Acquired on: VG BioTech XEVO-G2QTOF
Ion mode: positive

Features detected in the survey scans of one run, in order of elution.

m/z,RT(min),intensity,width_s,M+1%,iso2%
438.376,10.97,5.8e2,2,32,-
199.182,10.97,4.6e2,1,-,-
645.502,10.97,4.6e2,1,-,-
207.163,10.97,3.6e2,1,-,-
650.370,10.97,4.4e2,1,-,-
421.343,10.97,4.4e2,1,-,-
146.982,10.97,4.3e2,2,-,-
142.098,10.97,2.9e2,1,-,-
746.573,10.97,4.2e2,1,-,-
650.383,10.97,5.1e2,1,-,-
205.085,10.97,3.4e2,3,-,-
644.513,10.97,2.8e2,2,-,-
645.488,10.97,3.8e2,1,-,-
150.028,10.97,2.7e2,1,-,-
195.135,10.98,2.8e2,1,-,-
527.440,10.98,2.8e2,1,-,-
644.500,10.98,5.3e2,1,-,-
271.187,10.98,3.2e2,1,-,-
606.352,10.98,4.3e2,1,-,-
509.410,10.98,3.5e2,1,-,-
336.325,10.99,4.8e2,1,-,-
615.409,10.99,4.6e2,1,-,-
615.483,10.99,4.2e2,1,-,-
236.171,10.99,3.3e2,2,-,-
151.097,10.99,3.2e2,1,-,-
228.197,10.99,3.1e2,1,-,-
174.128,10.99,6.3e2,3,-,-
527.426,10.99,4.2e2,1,-,-
626.668,10.99,3.8e2,1,-,-
195.137,10.99,3.1e2,1,-,-
184.171,10.99,3.6e2,1,-,-
133.081,10.99,3.2e2,2,-,-
212.166,10.99,6.5e2,2,-,-
615.495,10.99,4.8e2,1,-,-
195.142,10.99,3.5e2,1,-,-
615.400,10.99,3.5e2,0,46,-
381.242,10.99,3.4e2,2,-,-
562.329,10.99,3.2e2,1,-,-
271.190,10.99,2.8e2,0,-,-
655.274,11.00,2.8e2,1,-,-
438.386,11.00,6.0e2,0,-,-
207.160,11.00,5.4e2,5,-,-
136.022,11.00,4.4e2,2,-,-
403.237,11.00,2.7e2,1,-,-
142.098,11.00,4.1e2,1,-,-
747.564,11.00,3.7e2,1,-,-
394.348,11.00,3.3e2,1,-,-
547.354,11.00,2.9e2,1,-,-
790.586,11.00,5.6e2,2,-,-
513.425,11.00,4.4e2,1,-,-
279.170,11.00,3.9e2,1,-,-
205.085,11.00,2.9e2,1,-,-
473.347,11.01,3.3e2,1,45,-
195.125,11.01,3.3e2,3,-,-
219.179,11.01,2.7e2,1,-,-
451.361,11.01,4.5e2,1,-,-
425.364,11.01,3.5e2,1,-,-
615.410,11.01,3.4e2,1,-,-
297.085,11.01,2.9e2,1,-,-
333.308,11.01,4.3e2,1,-,-
339.347,11.01,4.0e2,1,-,-
385.292,11.01,4.5e2,1,-,-
547.363,11.01,3.3e2,2,-,-
469.402,11.01,3.0e2,1,-,-
333.298,11.02,5.5e2,2,-,-
439.388,11.02,3.5e2,1,-,-
747.570,11.02,4.6e2,1,36,-
401.269,11.02,2.9e2,1,-,-
421.370,11.02,2.8e2,1,-,-
275.261,11.02,4.4e2,1,-,-
263.239,11.02,3.7e2,1,-,-
207.156,11.02,2.9e2,1,-,-
199.176,11.02,4.4e2,2,-,-
282.281,11.02,3.4e2,1,-,-
394.356,11.03,4.9e2,1,-,-
130.159,11.03,3.7e2,1,-,-
336.315,11.03,3.3e2,1,-,-
679.445,11.03,4.6e2,2,-,-
207.166,11.03,4.4e2,1,-,-
502.374,11.03,3.7e2,3,-,-
181.119,11.03,3.4e2,1,-,-
334.310,11.03,3.3e2,1,-,-
635.420,11.03,3.2e2,1,20,-
616.491,11.03,3.2e2,1,-,-
422.380,11.03,2.8e2,1,-,-
615.477,11.04,6.3e2,1,-,-
659.497,11.04,3.9e2,1,-,-
133.080,11.04,3.7e2,2,-,-
572.469,11.04,2.9e2,1,-,-
103.077,11.04,2.9e2,1,-,-
398.236,11.04,2.8e2,1,-,-
280.098,11.04,2.8e2,2,-,-
151.098,11.04,4.2e2,1,-,-
459.315,11.04,3.2e2,1,-,-
195.122,11.04,2.9e2,2,-,-
747.555,11.04,2.8e2,1,-,-
338.341,11.04,5.6e2,3,-,-
465.380,11.04,4.9e2,2,-,-
617.416,11.04,3.6e2,1,-,-
439.375,11.04,3.5e2,1,-,-
207.158,11.04,3.0e2,1,-,-
381.243,11.05,4.4e2,2,-,-
103.955,11.05,3.6e2,1,-,-
616.481,11.05,3.1e2,2,-,-
452.395,11.05,6.5e2,2,-,-
635.421,11.05,5.2e2,2,-,-
142.098,11.05,3.9e2,1,-,-
528.437,11.05,3.8e2,2,-,-
207.163,11.06,3.7e2,1,-,-
195.125,11.06,3.7e2,2,-,-
353.324,11.06,3.5e2,1,-,-
662.419,11.06,2.8e2,1,-,-
575.412,11.06,3.3e2,2,-,-
459.308,11.06,4.4e2,1,-,-
679.433,11.06,3.2e2,1,-,-
531.388,11.06,4.4e2,3,44,-
199.186,11.06,3.4e2,1,-,-
280.097,11.06,3.0e2,1,-,-
465.379,11.07,6.0e2,1,-,-
459.316,11.07,3.7e2,1,-,-
597.460,11.07,3.4e2,1,-,-
391.284,11.07,5.1e2,1,-,-
439.384,11.07,4.9e2,4,-,-
422.388,11.07,3.7e2,3,-,-
375.215,11.07,3.1e2,1,-,-
656.288,11.07,2.7e2,1,-,-
350.331,11.07,2.7e2,1,-,-
439.378,11.07,5.0e2,1,-,-
510.438,11.07,3.8e2,1,-,-
655.284,11.07,3.8e2,1,-,-
102.092,11.07,3.3e2,1,-,-
591.398,11.07,5.7e2,1,-,-
355.283,11.07,4.1e2,3,-,-
790.597,11.07,3.6e2,1,-,-
636.422,11.07,3.5e2,1,-,-
509.402,11.07,3.1e2,1,-,-
655.262,11.07,2.7e2,1,61,-
655.274,11.08,3.8e2,2,-,-
452.386,11.08,3.6e2,1,-,-
504.340,11.08,2.8e2,2,-,-
653.262,11.08,3.2e2,1,-,-
415.286,11.08,3.1e2,1,-,-
531.394,11.08,4.8e2,1,32,-
158.097,11.08,3.3e2,2,-,-
142.098,11.08,2.7e2,1,-,-
767.500,11.08,4.3e2,1,-,-
174.126,11.08,4.4e2,2,-,-
338.343,11.08,4.3e2,2,-,-
546.399,11.08,2.7e2,1,-,-
422.382,11.09,6.0e2,1,-,-
444.344,11.09,3.5e2,2,-,-
271.190,11.09,3.5e2,3,-,-
187.131,11.09,3.3e2,1,-,-
321.211,11.09,3.3e2,1,-,-
262.183,11.09,2.9e2,1,-,-
422.355,11.09,3.6e2,1,-,-
777.252,11.09,3.0e2,1,-,-
251.186,11.09,3.0e2,1,-,-
747.569,11.09,5.4e2,1,-,-
361.241,11.09,4.4e2,1,-,-
710.227,11.09,2.7e2,1,-,-
723.467,11.09,5.1e2,4,-,-
487.357,11.09,5.6e2,1,-,-
466.409,11.09,4.4e2,1,-,-
694.176,11.09,3.8e2,1,-,-
710.203,11.09,3.6e2,2,-,-
103.957,11.09,2.7e2,1,-,-
509.398,11.10,3.0e2,2,-,-
615.399,11.10,3.2e2,1,-,-
170.100,11.10,5.9e2,1,-,-
182.191,11.10,5.5e2,2,-,-
142.099,11.10,3.6e2,2,-,-
102.128,11.10,3.0e2,1,-,-
391.287,11.11,4.4e2,2,21,-
693.168,11.11,2.7e2,1,-,-
400.313,11.11,3.2e2,1,-,-
361.235,11.11,4.2e2,1,23,-
619.445,11.11,4.0e2,1,-,-
378.331,11.11,3.5e2,2,-,-
619.438,11.11,5.5e2,1,-,-
355.290,11.11,4.6e2,3,-,-
575.417,11.11,4.6e2,2,-,-
636.417,11.11,4.2e2,2,-,-
680.454,11.11,3.0e2,1,-,-
195.119,11.11,2.9e2,1,-,-
531.385,11.12,5.7e2,1,-,-
659.502,11.12,3.4e2,1,-,-
663.468,11.12,3.2e2,3,41,-
271.192,11.12,4.5e2,1,-,-
592.391,11.12,4.2e2,2,-,-
466.405,11.12,3.6e2,0,-,-
422.365,11.13,2.9e2,1,-,-
273.169,11.13,5.1e2,3,-,-
548.370,11.13,3.2e2,2,-,-
262.186,11.13,2.9e2,1,-,-
249.204,11.13,2.9e2,1,-,-
422.385,11.14,4.5e2,2,-,-
352.322,11.14,4.4e2,2,-,-
158.095,11.14,2.8e2,1,-,-
219.178,11.14,3.3e2,1,-,-
